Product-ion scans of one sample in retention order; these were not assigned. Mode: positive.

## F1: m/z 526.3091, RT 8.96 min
-----
[145.9737,10]
[151.0142,12]
[151.9810,9]
[153.1301,9]
[155.0110,29]
[155.0293,15]
[155.1591,12]
[173.0183,10]
[177.1624,12]
[179.1757,10]
[183.1556,9]
[184.0695,13]
[185.0950,10]
[217.1691,10]
[252.0703,9]
[267.2650,9]
[277.2082,9]
[279.1845,11]
[324.8966,10]
[337.1878,25]
[338.1864,18]
[339.2544,12]
[341.3044,100]
[341.3497,17]
[342.3011,24]
[342.3446,10]
[343.9968,9]
[346.1819,10]
[355.1883,19]
[355.3189,10]
[356.1811,9]
[479.1820,11]
[489.1661,9]
[499.1353,11]
[507.2885,10]
[513.0795,10]
-----

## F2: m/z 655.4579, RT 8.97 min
-----
[146.9915,7]
[151.0192,6]
[151.9958,4]
[153.0001,8]
[155.0140,4]
[165.0004,5]
[165.0359,4]
[167.0157,4]
[169.0322,3]
[173.9971,4]
[174.9890,3]
[175.0181,3]
[179.0169,3]
[188.0104,3]
[199.0339,3]
[227.0511,3]
[252.0788,4]
[265.0837,4]
[299.1196,3]
[333.1510,3]
[335.1722,10]
[336.1776,21]
[337.1805,88]
[338.1836,24]
[339.1823,8]
[353.1929,7]
[354.1937,11]
[355.1913,100]
[356.1997,23]
[357.2093,3]
[367.2065,4]
[368.2061,4]
[369.2076,37]
[370.2125,10]
[372.2033,3]
[373.2091,3]
-----

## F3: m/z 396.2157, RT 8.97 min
-----
[146.9892,8]
[151.0253,6]
[152.9978,7]
[165.0389,7]
[169.9989,7]
[179.0520,11]
[193.0672,10]
[197.0254,5]
[205.0684,5]
[212.0499,8]
[215.0520,6]
[239.0736,6]
[243.0713,7]
[253.0771,5]
[257.0826,7]
[259.0623,13]
[266.0953,6]
[269.0849,6]
[271.1007,9]
[273.0775,7]
[331.1331,6]
[333.1514,26]
[334.1707,10]
[335.1664,100]
[336.1753,33]
[337.1799,93]
[338.1823,18]
[351.1584,7]
[353.1734,32]
[354.1934,12]
[355.1916,77]
[356.1959,14]
[367.1964,14]
[369.2067,38]
[370.2102,5]
[370.2387,6]
-----

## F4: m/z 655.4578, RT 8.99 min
-----
[146.9878,8]
[148.9792,3]
[151.0224,6]
[151.9946,4]
[152.9961,8]
[155.0166,8]
[165.0003,9]
[167.0115,3]
[169.0232,4]
[170.9974,3]
[171.0062,4]
[173.9981,4]
[174.9958,3]
[176.0041,5]
[182.0057,4]
[199.0115,4]
[203.0509,4]
[215.0458,3]
[256.0871,3]
[271.0868,3]
[334.1732,3]
[335.1812,8]
[336.1780,22]
[337.1804,99]
[338.1841,27]
[339.1735,5]
[339.1972,5]
[353.1968,6]
[354.2005,12]
[355.1929,100]
[356.1919,28]
[357.2008,6]
[368.2045,9]
[369.2099,52]
[370.2109,12]
[371.2115,4]
-----

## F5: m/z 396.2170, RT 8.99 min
-----
[148.9765,8]
[151.0208,15]
[153.0020,8]
[165.0066,7]
[165.0401,6]
[166.9873,6]
[179.0519,6]
[185.0102,6]
[188.0105,10]
[189.0421,7]
[212.0530,6]
[241.0528,10]
[243.0696,7]
[251.0708,6]
[252.0752,7]
[259.0680,6]
[271.0992,8]
[273.0781,8]
[283.1013,7]
[284.1142,9]
[285.1202,10]
[333.1524,28]
[334.1583,8]
[335.1642,91]
[336.1710,27]
[337.1806,100]
[338.1809,14]
[351.1607,7]
[353.1781,40]
[354.1873,24]
[355.1897,83]
[356.1902,12]
[367.1921,29]
[367.2346,9]
[369.2090,53]
[370.2080,12]
-----

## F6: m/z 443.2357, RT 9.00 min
-----
[144.9999,22]
[149.0199,16]
[156.8839,14]
[162.9856,13]
[165.1272,16]
[167.1095,15]
[168.8800,13]
[169.0312,16]
[171.1166,14]
[176.0006,21]
[189.0170,15]
[190.0227,14]
[190.9962,13]
[198.0327,13]
[205.0035,31]
[207.0315,14]
[217.0233,26]
[218.8675,13]
[224.9086,15]
[234.9028,16]
[243.0754,13]
[259.0797,14]
[267.9442,15]
[275.0754,13]
[275.1797,13]
[286.8063,12]
[313.1129,32]
[315.1786,19]
[317.1290,18]
[318.3635,13]
[319.1573,17]
[331.1118,100]
[369.8178,13]
[372.3237,13]
[384.1685,13]
[436.7422,15]
-----

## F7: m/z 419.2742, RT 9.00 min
-----
[162.9741,4]
[162.9998,6]
[165.0220,10]
[167.0405,5]
[171.0718,4]
[172.0104,5]
[172.8577,5]
[188.9831,5]
[193.0028,5]
[196.1303,5]
[204.9018,4]
[208.0339,6]
[210.9039,4]
[213.0302,4]
[219.0396,6]
[227.7961,4]
[252.9261,5]
[252.9652,5]
[255.0155,4]
[255.0643,4]
[269.8225,5]
[271.9136,5]
[280.0685,4]
[291.3022,6]
[293.1317,13]
[293.1801,4]
[298.9628,5]
[335.1567,6]
[336.1781,4]
[339.0367,4]
[369.2586,4]
[407.0877,5]
[412.9016,6]
[417.2122,5]
[417.2729,10]
[419.2733,100]
-----

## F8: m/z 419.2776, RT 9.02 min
-----
[146.9965,4]
[156.9799,5]
[158.9818,5]
[165.0198,10]
[173.1166,4]
[176.0078,7]
[176.9734,4]
[178.9065,5]
[182.9421,5]
[184.0258,4]
[200.8602,6]
[200.8924,6]
[203.0277,4]
[213.8276,7]
[216.0448,4]
[220.0988,4]
[222.9920,6]
[227.0553,5]
[262.9362,6]
[263.1242,4]
[272.7817,4]
[287.1325,4]
[289.0652,5]
[293.1336,12]
[301.9238,6]
[306.1736,4]
[319.1245,4]
[335.1831,5]
[356.8401,5]
[369.2199,6]
[374.1966,5]
[379.0215,4]
[382.8075,4]
[391.0293,4]
[417.2477,4]
[419.2789,100]
-----

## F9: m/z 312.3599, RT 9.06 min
-----
[148.9342,7]
[149.0025,6]
[152.0614,7]
[157.0157,7]
[161.0965,19]
[161.9110,8]
[169.0269,7]
[172.0055,6]
[178.9279,6]
[181.0165,6]
[185.8992,6]
[187.8748,6]
[192.1116,6]
[195.0299,7]
[198.8779,6]
[203.9992,8]
[206.8871,8]
[206.9226,9]
[211.9238,6]
[216.0215,6]
[216.9138,6]
[222.0021,6]
[225.0397,7]
[245.8504,7]
[247.1135,10]
[253.8077,7]
[256.0014,7]
[256.2535,7]
[266.0172,8]
[268.2587,6]
[270.2794,7]
[276.2093,6]
[278.0297,6]
[283.0370,7]
[286.9680,8]
[312.3643,100]
-----

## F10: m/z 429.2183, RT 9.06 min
-----
[148.9740,9]
[152.0269,12]
[162.9717,9]
[177.8566,9]
[184.9910,8]
[189.8798,9]
[197.0809,9]
[211.9400,9]
[226.0627,9]
[266.0839,10]
[266.7779,9]
[269.0771,8]
[270.0848,10]
[271.9666,14]
[279.8797,10]
[280.9034,10]
[297.8129,9]
[311.2943,100]
[312.3107,10]
[317.0925,14]
[335.2453,9]
[336.1916,9]
[337.1853,30]
[353.1778,8]
[354.1953,12]
[355.1879,13]
[358.8314,9]
[365.2012,10]
[367.2137,9]
[369.2098,13]
[370.1612,19]
[371.1718,12]
[371.2245,9]
[377.1724,10]
[385.2026,15]
[386.1794,10]
-----

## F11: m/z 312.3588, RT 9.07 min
-----
[148.9639,63]
[151.1059,61]
[152.9836,72]
[155.9742,66]
[156.0235,50]
[161.0910,64]
[163.1226,58]
[167.0574,69]
[171.9908,56]
[178.0858,55]
[178.8941,50]
[186.0493,70]
[189.8619,69]
[191.8798,45]
[196.9485,75]
[201.0902,55]
[202.8556,47]
[202.8837,88]
[205.0795,100]
[206.1047,83]
[207.0257,56]
[213.0762,92]
[220.9199,59]
[222.9263,83]
[223.0551,61]
[223.1337,73]
[225.0399,48]
[225.9563,64]
[228.9579,63]
[233.8900,44]
[236.8870,41]
[240.9417,69]
[258.9301,75]
[281.0559,55]
[293.8395,56]
[294.2351,45]
-----

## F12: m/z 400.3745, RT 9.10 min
-----
[145.9666,7]
[146.9749,8]
[149.0223,14]
[157.9730,5]
[158.9808,5]
[161.9657,5]
[162.8836,9]
[163.0505,5]
[164.9883,6]
[168.9976,6]
[170.0049,7]
[174.8809,6]
[174.9879,5]
[178.0116,5]
[181.0097,8]
[188.0061,5]
[192.9854,8]
[208.0488,7]
[225.1147,5]
[255.9726,6]
[265.0826,5]
[281.1563,5]
[283.2635,15]
[284.2614,10]
[285.7668,6]
[295.0326,6]
[295.3453,6]
[306.8176,7]
[309.2892,8]
[311.2926,100]
[312.2884,21]
[319.1449,8]
[320.1623,6]
[327.9904,5]
[331.1916,7]
[346.9158,5]
-----

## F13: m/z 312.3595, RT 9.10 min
-----
[155.1432,5]
[156.0262,5]
[170.0068,6]
[172.0295,9]
[173.0546,5]
[173.9230,8]
[173.9812,5]
[174.9895,6]
[180.9759,5]
[182.0456,5]
[185.9558,5]
[188.1598,5]
[190.8721,10]
[192.0095,6]
[192.9129,5]
[193.0549,6]
[196.9287,7]
[204.9326,5]
[205.8974,5]
[206.1022,5]
[206.8792,6]
[217.0699,6]
[217.1786,5]
[218.8728,7]
[220.8884,7]
[225.0411,7]
[226.0813,5]
[226.1733,5]
[233.8238,5]
[234.9262,6]
[235.1605,8]
[249.0324,5]
[253.1970,6]
[257.8843,5]
[262.1023,9]
[312.3611,100]
-----

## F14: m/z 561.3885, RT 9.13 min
-----
[147.0888,6]
[148.9780,5]
[168.0095,5]
[195.9481,6]
[200.8561,5]
[222.9874,5]
[227.0871,6]
[235.1605,5]
[241.7929,6]
[251.8176,5]
[286.7553,5]
[289.0595,5]
[289.8225,5]
[310.8064,6]
[318.8208,6]
[324.2896,5]
[344.3536,5]
[351.7771,8]
[354.2196,10]
[360.9149,6]
[363.3777,5]
[364.9066,5]
[377.8522,5]
[390.9230,5]
[391.3723,5]
[392.7543,6]
[422.8791,5]
[455.6546,5]
[458.0226,6]
[476.1228,5]
[511.3835,5]
[542.1866,6]
[548.1329,5]
[561.3956,100]
-----

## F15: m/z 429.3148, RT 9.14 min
-----
[149.0711,3]
[151.1084,3]
[156.8807,3]
[167.0683,4]
[170.0067,3]
[189.0197,4]
[199.0525,3]
[203.1322,5]
[215.0514,4]
[221.0402,3]
[226.8070,3]
[247.8590,3]
[247.8881,3]
[255.0317,3]
[261.1295,3]
[263.0312,4]
[267.1539,3]
[281.0399,3]
[282.8430,3]
[284.8960,3]
[310.2790,4]
[311.2934,22]
[312.2922,4]
[315.0886,4]
[345.3155,3]
[353.1676,4]
[371.1809,5]
[383.7950,3]
[385.1944,4]
[388.0706,3]
[388.1162,4]
[403.3983,3]
[405.2232,3]
[412.4013,3]
[427.2712,4]
[429.3191,100]
-----

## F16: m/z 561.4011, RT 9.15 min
-----
[149.9800,5]
[155.0250,6]
[172.9874,6]
[174.1387,5]
[174.8964,5]
[174.9988,6]
[202.0990,6]
[246.8028,6]
[259.1671,5]
[262.0912,6]
[271.1473,6]
[278.2263,6]
[289.1940,6]
[289.9062,6]
[310.0024,5]
[318.8166,6]
[323.8802,5]
[330.8855,5]
[331.1443,5]
[334.2403,5]
[358.7974,8]
[359.3904,5]
[371.7720,5]
[389.8060,6]
[404.6964,6]
[408.7856,6]
[412.0192,5]
[415.1908,6]
[416.8751,7]
[442.4297,6]
[445.1320,5]
[485.7294,7]
[520.8914,5]
[525.6823,6]
[545.8344,6]
[561.3967,100]
-----

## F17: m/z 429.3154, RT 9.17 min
-----
[154.9975,2]
[167.1087,2]
[170.8842,2]
[171.1417,1]
[187.9760,2]
[199.0339,2]
[201.8690,1]
[201.9644,2]
[224.0924,2]
[229.0671,2]
[247.1656,2]
[261.1337,2]
[265.1318,1]
[268.9534,1]
[273.7929,1]
[275.0056,1]
[281.1308,2]
[281.8483,1]
[297.2740,1]
[298.9683,1]
[309.2788,2]
[311.2958,18]
[311.8621,2]
[312.3066,5]
[335.1813,2]
[338.2513,2]
[341.1616,1]
[351.1657,1]
[351.1873,1]
[353.1937,1]
[355.1937,2]
[371.1807,3]
[371.2101,2]
[378.7047,1]
[427.3183,2]
[429.3207,100]
-----

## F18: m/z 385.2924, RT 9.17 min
-----
[158.0197,10]
[170.9854,10]
[171.0105,12]
[178.0882,13]
[186.0266,15]
[189.8619,11]
[195.0627,12]
[198.8526,10]
[206.0804,11]
[210.1478,16]
[211.1164,19]
[215.8677,13]
[217.8738,11]
[222.9742,12]
[235.9676,11]
[240.0730,14]
[242.1014,12]
[244.0747,17]
[252.0012,11]
[257.0748,12]
[265.1494,17]
[273.0670,11]
[280.9053,11]
[294.3135,26]
[298.3589,12]
[305.9318,20]
[309.1372,11]
[319.1474,16]
[326.4007,10]
[327.0256,11]
[342.9174,12]
[344.1429,19]
[361.8210,12]
[364.9578,13]
[368.7638,11]
[385.2898,100]
-----

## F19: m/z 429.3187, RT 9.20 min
-----
[146.9933,2]
[150.0982,3]
[155.0844,2]
[157.0138,3]
[158.9901,3]
[165.0314,2]
[173.1245,2]
[184.1363,3]
[186.0081,2]
[200.2027,3]
[200.7989,3]
[229.0540,2]
[250.8824,3]
[271.9716,2]
[292.7875,3]
[311.3008,20]
[311.3648,3]
[311.8872,2]
[312.2938,8]
[315.8114,3]
[320.8173,3]
[340.1528,2]
[347.0816,2]
[350.1734,2]
[351.1923,3]
[353.1760,3]
[362.8384,2]
[369.1783,3]
[371.1816,4]
[372.1735,3]
[372.2593,3]
[374.1433,3]
[385.1919,2]
[386.1577,2]
[403.1095,3]
[429.3178,100]
-----

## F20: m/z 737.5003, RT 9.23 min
-----
[173.9642,7]
[183.0501,9]
[185.0976,9]
[199.8102,10]
[208.8250,9]
[230.0552,8]
[292.2526,8]
[298.1186,9]
[300.1246,7]
[315.3496,8]
[331.9683,8]
[335.1695,17]
[336.8010,8]
[342.9668,8]
[343.1710,9]
[360.8888,9]
[415.7271,10]
[416.2612,8]
[422.0297,9]
[440.8390,9]
[447.9211,11]
[467.5081,10]
[517.4379,10]
[525.6735,8]
[529.7115,9]
[534.3953,9]
[536.4666,9]
[545.7457,11]
[550.3101,8]
[552.2798,8]
[563.8729,9]
[566.3099,8]
[584.2264,8]
[613.4313,8]
[706.2037,8]
[737.5016,100]
-----

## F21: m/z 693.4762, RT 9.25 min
-----
[145.9121,6]
[146.9537,6]
[152.0204,5]
[152.9995,7]
[163.9837,6]
[171.0615,6]
[184.0731,8]
[184.8435,7]
[221.8346,6]
[223.9483,6]
[244.8010,7]
[253.8914,5]
[256.7793,6]
[258.8180,5]
[287.0710,5]
[298.9091,5]
[306.7635,8]
[338.3155,5]
[351.3783,8]
[361.8170,5]
[369.9192,5]
[375.1937,5]
[436.1654,10]
[471.3913,6]
[477.9686,5]
[503.4255,5]
[503.9279,8]
[515.9350,5]
[516.0701,6]
[517.8325,6]
[518.7437,9]
[526.4177,5]
[528.9711,6]
[569.7177,6]
[691.7399,6]
[693.4780,100]
-----

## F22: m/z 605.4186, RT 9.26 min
-----
[149.0335,2]
[193.0558,2]
[197.9211,2]
[205.8661,2]
[206.8471,2]
[257.8350,2]
[272.9661,3]
[276.0435,2]
[289.9113,2]
[289.9503,2]
[296.9117,3]
[302.8470,3]
[303.7249,3]
[321.7411,2]
[326.7784,2]
[331.2098,2]
[334.9416,2]
[335.0405,2]
[343.3257,3]
[363.8116,2]
[371.8818,2]
[403.6882,2]
[407.1925,3]
[412.1760,3]
[416.7395,2]
[419.6613,2]
[433.3824,3]
[441.3043,2]
[444.1687,2]
[455.3182,3]
[457.8824,2]
[463.4031,3]
[475.0986,3]
[480.6692,3]
[553.6349,3]
[605.4229,100]
-----

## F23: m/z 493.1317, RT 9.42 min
-----
[146.9709,30]
[152.0305,26]
[154.0027,31]
[161.9958,26]
[184.9495,30]
[200.8047,24]
[209.8242,28]
[213.9256,29]
[220.9083,40]
[234.0510,33]
[236.9196,36]
[238.0324,28]
[264.9206,27]
[266.8894,25]
[274.9934,40]
[275.9867,26]
[278.9664,28]
[282.9326,100]
[291.8132,43]
[296.9464,25]
[296.9760,25]
[306.0005,27]
[314.2736,28]
[319.8907,34]
[333.8284,25]
[335.1018,45]
[338.9998,49]
[339.0394,29]
[340.0285,29]
[340.9867,36]
[342.7672,29]
[383.1824,37]
[432.8120,34]
[456.7618,29]
[461.1819,25]
[462.0710,35]
-----

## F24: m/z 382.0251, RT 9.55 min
-----
[144.9540,33]
[145.9922,14]
[146.9469,33]
[151.8695,19]
[155.0015,21]
[157.0159,13]
[158.0163,14]
[160.9912,14]
[166.0759,18]
[167.9834,19]
[168.0100,21]
[172.0082,16]
[172.1153,17]
[173.1158,15]
[178.9359,100]
[179.0852,20]
[180.9316,24]
[183.1087,15]
[186.0250,24]
[195.9393,18]
[198.9399,21]
[198.9964,26]
[205.0119,19]
[210.9126,17]
[210.9612,25]
[212.9584,17]
[242.1042,16]
[253.8714,14]
[263.0185,18]
[282.1202,15]
[296.1042,17]
[324.3682,14]
[334.1703,17]
[344.1519,41]
[363.1836,15]
[366.3677,14]
-----

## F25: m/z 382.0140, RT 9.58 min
-----
[144.9490,32]
[146.9548,9]
[162.9620,6]
[164.9765,12]
[167.9613,6]
[172.0157,6]
[172.1232,19]
[174.0144,6]
[176.9772,7]
[178.9375,100]
[179.9366,6]
[180.9309,40]
[183.0521,8]
[195.9394,7]
[196.9466,17]
[197.9324,9]
[198.9432,12]
[198.9972,6]
[207.8650,8]
[208.0323,6]
[210.9654,14]
[215.0066,5]
[221.0137,8]
[222.0335,8]
[228.9298,7]
[229.0385,11]
[232.9978,9]
[235.0154,7]
[247.0530,8]
[251.0952,6]
[257.0446,9]
[260.0068,11]
[262.0565,8]
[273.1226,7]
[275.0056,5]
[382.0121,7]
-----

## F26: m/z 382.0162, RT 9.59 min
-----
[144.9494,39]
[146.9468,22]
[147.9732,8]
[162.9631,9]
[164.9721,9]
[170.0046,8]
[172.1200,10]
[177.0110,10]
[178.9377,100]
[180.9312,45]
[182.9285,10]
[184.0203,11]
[186.0347,12]
[187.9981,8]
[195.9391,17]
[196.9462,36]
[197.9435,7]
[197.9633,10]
[198.9425,22]
[202.0158,9]
[205.0130,10]
[206.0005,9]
[210.9016,9]
[210.9596,11]
[213.9454,8]
[215.0119,9]
[217.0070,8]
[218.0208,8]
[226.9029,8]
[227.0392,8]
[229.0260,10]
[242.0221,8]
[242.0927,15]
[348.0197,8]
[349.0411,13]
[352.1912,9]
-----

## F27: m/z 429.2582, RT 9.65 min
-----
[145.9841,27]
[147.9795,13]
[149.9468,11]
[152.0283,12]
[155.0674,26]
[163.0122,13]
[167.9963,17]
[170.9953,23]
[172.0814,16]
[184.0053,14]
[197.0446,15]
[215.0158,11]
[215.7979,17]
[234.9983,13]
[247.0331,15]
[249.0412,13]
[262.3138,12]
[275.8096,11]
[284.1623,14]
[285.1639,16]
[290.9342,13]
[293.0580,12]
[293.9313,13]
[298.3100,11]
[301.1609,16]
[303.2288,12]
[303.9059,13]
[309.2820,18]
[311.2988,100]
[311.3485,12]
[312.2965,14]
[317.1181,13]
[317.3480,15]
[340.7811,13]
[351.2135,12]
[357.2672,13]
-----

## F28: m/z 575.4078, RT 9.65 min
-----
[147.0433,6]
[150.0498,6]
[155.0902,8]
[156.0825,6]
[160.8494,6]
[165.1001,9]
[165.9978,7]
[177.1250,6]
[180.9942,8]
[218.8320,6]
[223.9704,6]
[245.8190,6]
[246.8144,6]
[258.8255,6]
[264.9432,8]
[277.2202,6]
[300.7513,7]
[318.7956,6]
[325.3916,6]
[357.1902,6]
[363.7856,7]
[367.0623,9]
[372.3500,6]
[372.8102,6]
[398.7935,6]
[400.1372,6]
[419.2184,6]
[420.2352,7]
[427.2003,6]
[428.7755,7]
[446.3797,6]
[468.0214,7]
[478.6717,6]
[483.7101,9]
[573.3099,6]
[575.4161,100]
-----

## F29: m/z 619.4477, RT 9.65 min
-----
[151.0084,66]
[162.9612,63]
[169.0368,61]
[173.0123,66]
[182.0443,68]
[183.9535,71]
[185.9937,67]
[206.0203,70]
[212.9049,77]
[217.9174,62]
[218.8144,63]
[222.9644,62]
[229.9259,75]
[233.9502,68]
[242.9413,62]
[245.9496,61]
[250.8710,72]
[258.1053,62]
[277.2141,100]
[286.9276,67]
[298.7464,62]
[301.9267,94]
[311.6866,99]
[315.9678,70]
[334.8483,65]
[340.0788,77]
[342.1831,62]
[351.1755,82]
[372.2963,71]
[375.8570,65]
[413.2393,62]
[414.7089,61]
[430.9827,85]
[459.1515,72]
[477.8408,61]
[542.9314,63]
-----

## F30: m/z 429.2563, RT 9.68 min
-----
[151.1505,13]
[169.1251,42]
[171.0064,15]
[172.0097,20]
[175.9804,13]
[180.0302,15]
[187.0323,18]
[189.0160,83]
[207.8438,14]
[208.8825,25]
[226.0600,13]
[227.0515,14]
[232.7847,18]
[234.0484,13]
[239.9818,15]
[254.9660,15]
[264.0860,21]
[267.0388,16]
[283.1666,13]
[301.1360,42]
[301.9545,13]
[311.2900,100]
[312.2921,28]
[317.1353,30]
[318.1437,16]
[319.1540,13]
[326.3627,15]
[329.7874,13]
[330.9354,24]
[346.1630,17]
[348.1837,13]
[366.1802,25]
[404.3752,15]
[409.7061,17]
[427.3119,20]
[429.2551,71]
-----

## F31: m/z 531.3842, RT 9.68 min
-----
[144.8724,7]
[145.0653,7]
[149.0255,8]
[156.0748,9]
[165.1046,10]
[170.9117,8]
[170.9574,8]
[172.8752,9]
[175.0053,8]
[179.1175,8]
[189.8309,10]
[197.1347,8]
[199.0375,8]
[213.1165,8]
[241.0319,8]
[261.8245,8]
[263.3032,7]
[265.0561,7]
[269.1163,7]
[271.8261,10]
[275.1044,11]
[303.7990,11]
[328.7796,8]
[337.7677,13]
[350.1476,7]
[363.7871,9]
[377.7124,11]
[382.3795,9]
[404.0025,9]
[452.0170,8]
[462.2542,8]
[462.8418,7]
[482.1666,7]
[506.3153,9]
[529.5562,9]
[531.3846,100]
-----

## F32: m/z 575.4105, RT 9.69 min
-----
[147.0038,9]
[149.0264,8]
[158.8848,5]
[165.1007,7]
[165.9774,5]
[173.9968,6]
[187.0150,5]
[188.0161,7]
[192.9456,6]
[211.1469,7]
[238.0250,5]
[250.8080,6]
[253.8592,7]
[277.2300,6]
[288.9525,8]
[303.2488,6]
[310.8927,6]
[311.7668,6]
[322.7397,5]
[324.9719,6]
[328.7700,6]
[333.1526,6]
[349.1336,6]
[351.1873,8]
[376.0772,7]
[380.9952,6]
[389.0591,6]
[397.1846,6]
[462.2565,6]
[470.9428,7]
[491.1938,9]
[515.7119,5]
[519.0740,7]
[535.1480,7]
[571.2990,5]
[575.4171,100]
-----

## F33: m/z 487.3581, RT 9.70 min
-----
[144.9846,4]
[154.9962,3]
[156.9805,3]
[158.9321,4]
[165.9832,5]
[169.0923,4]
[183.0346,4]
[185.9191,3]
[188.0142,9]
[197.0295,4]
[199.1369,4]
[202.9756,4]
[203.0574,3]
[204.1036,4]
[210.1280,3]
[213.1244,4]
[222.0145,4]
[227.0790,5]
[228.0613,3]
[243.9282,4]
[261.1237,4]
[268.9414,4]
[273.0954,3]
[317.0689,4]
[330.8760,6]
[332.9146,4]
[334.1455,4]
[338.0811,4]
[343.1639,4]
[354.3830,6]
[354.9603,4]
[382.7934,3]
[388.8314,4]
[436.0024,4]
[463.9357,3]
[487.3558,100]
-----

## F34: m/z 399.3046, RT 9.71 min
-----
[150.8920,4]
[150.9861,4]
[153.0251,4]
[154.9235,5]
[154.9939,5]
[156.0078,5]
[159.9990,6]
[160.9805,4]
[162.9789,4]
[167.0192,4]
[175.1123,4]
[177.1140,4]
[189.0142,4]
[192.8977,4]
[202.8488,5]
[216.0317,5]
[219.0658,4]
[226.0356,4]
[230.2485,5]
[232.8611,4]
[234.0294,4]
[235.1557,6]
[255.0856,4]
[267.1606,5]
[279.8722,4]
[281.1176,4]
[287.0950,5]
[295.7990,7]
[311.2971,5]
[312.1980,4]
[314.9393,4]
[318.1453,5]
[332.2824,4]
[348.9850,4]
[378.1820,4]
[399.3072,100]
-----

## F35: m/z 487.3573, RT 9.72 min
-----
[145.9040,4]
[177.0733,4]
[181.1130,3]
[191.0202,4]
[198.8838,4]
[199.0215,4]
[202.8486,3]
[204.0971,5]
[212.0521,4]
[215.9111,4]
[229.0268,3]
[234.8069,4]
[236.8756,5]
[241.8071,3]
[242.8065,4]
[246.0649,6]
[253.9599,5]
[278.9210,4]
[297.2399,4]
[307.0096,5]
[308.8345,4]
[318.7813,3]
[326.8482,3]
[327.7795,5]
[332.2896,4]
[356.8082,3]
[367.2082,4]
[367.3605,4]
[373.0881,4]
[390.9091,3]
[401.1100,3]
[426.7634,4]
[455.9689,4]
[461.6851,3]
[469.0981,3]
[487.3591,100]
-----

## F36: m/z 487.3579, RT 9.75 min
-----
[155.8808,4]
[159.0808,4]
[163.8868,4]
[171.8684,5]
[180.9943,6]
[187.8632,4]
[189.8664,4]
[207.8914,4]
[214.0312,6]
[217.8565,4]
[218.0132,4]
[228.1312,4]
[236.8825,6]
[247.0355,4]
[247.1995,4]
[250.2637,4]
[254.8907,5]
[258.8690,5]
[265.9508,5]
[271.9328,6]
[282.9656,4]
[298.1559,4]
[308.9185,6]
[314.9751,5]
[319.0664,5]
[326.8600,4]
[332.1284,4]
[332.7653,4]
[367.0648,4]
[375.1846,5]
[379.2175,5]
[382.0335,6]
[418.0909,4]
[445.0817,4]
[485.1228,10]
[487.3601,100]
-----

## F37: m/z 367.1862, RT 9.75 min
-----
[144.9958,31]
[145.0175,28]
[153.0024,27]
[155.0010,30]
[156.9857,53]
[158.9984,59]
[165.0400,40]
[168.9957,29]
[169.0275,27]
[170.9916,70]
[172.9895,31]
[174.9915,77]
[176.9857,38]
[177.0036,33]
[179.0485,32]
[181.0518,65]
[183.0464,30]
[184.9874,74]
[188.0082,41]
[189.0071,88]
[190.9980,29]
[193.0687,32]
[197.0636,57]
[199.0329,34]
[201.0245,39]
[233.0922,33]
[279.1056,50]
[281.1173,76]
[283.1339,76]
[297.1159,56]
[299.1310,100]
[301.1366,39]
[303.1537,28]
[311.1347,42]
[319.1692,48]
[333.1799,35]
-----

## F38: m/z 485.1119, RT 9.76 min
-----
[156.8768,47]
[156.9247,91]
[160.0015,62]
[166.0074,55]
[179.9760,64]
[186.9952,71]
[188.2026,55]
[198.0248,61]
[208.8105,51]
[225.0676,64]
[228.1016,55]
[228.2528,48]
[235.2883,53]
[238.8501,51]
[247.9124,61]
[258.9302,100]
[261.0274,61]
[261.9362,58]
[271.9545,74]
[278.2168,53]
[281.0611,48]
[295.0331,49]
[304.9357,53]
[310.8504,64]
[317.1585,73]
[324.8484,56]
[325.9986,49]
[327.2509,57]
[328.0888,65]
[350.4018,64]
[358.0198,48]
[371.0537,49]
[376.1696,52]
[385.0014,58]
[420.2536,60]
[459.0729,55]
-----

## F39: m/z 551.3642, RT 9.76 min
-----
[146.9864,20]
[148.9987,16]
[155.9873,22]
[159.9833,100]
[165.0300,18]
[166.0347,15]
[170.0018,84]
[172.9872,26]
[173.9990,48]
[184.0193,82]
[186.0172,19]
[188.0129,97]
[195.9935,16]
[198.0369,20]
[199.0246,15]
[202.0283,95]
[216.0372,16]
[226.0637,32]
[236.1298,18]
[280.1099,18]
[281.1180,17]
[282.1295,74]
[283.1339,99]
[284.1324,24]
[299.1448,15]
[300.1411,16]
[301.1426,80]
[302.1577,19]
[319.1547,32]
[333.1688,25]
[337.1681,19]
[351.1729,22]
[383.1861,15]
[401.2331,15]
[415.2108,25]
[551.3662,31]
-----

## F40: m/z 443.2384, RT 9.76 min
-----
[146.9755,5]
[149.0555,5]
[152.9995,4]
[164.0021,5]
[180.8875,4]
[184.0201,5]
[187.0333,5]
[192.1571,5]
[203.8758,4]
[205.0053,4]
[211.2100,4]
[225.0391,8]
[234.9398,5]
[235.0560,5]
[239.9143,5]
[254.0249,4]
[279.2378,6]
[300.1595,5]
[313.1431,4]
[317.1518,21]
[318.0010,4]
[318.1456,4]
[318.1758,5]
[331.1316,6]
[341.0156,5]
[360.2051,5]
[361.1888,4]
[362.1531,4]
[385.1721,4]
[401.2311,6]
[411.1472,4]
[417.3033,4]
[424.3297,4]
[433.9568,4]
[441.2292,22]
[443.2396,100]
-----

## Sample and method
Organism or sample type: Pseudomonas psychrophila
Preparation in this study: Culture on 10% cheese curd agar 3 days, acetonitrile extraction with sonication 1 h, dried, redissolved in methanol; UPLC C18, water/ACN 0.1% formic acid gradient 10-100% B; Bruker compact or Impact II qTOF.
Sample: medium: 10% cheese curd agar; method: Bruker compact qTOF, 90% methanol; strain: JB418; extract: acetonitrile
Project: 20200311 Pseudomonas psychrophila sp JB418 MS2
Keywords: Pseudomonas psychrophila
Repository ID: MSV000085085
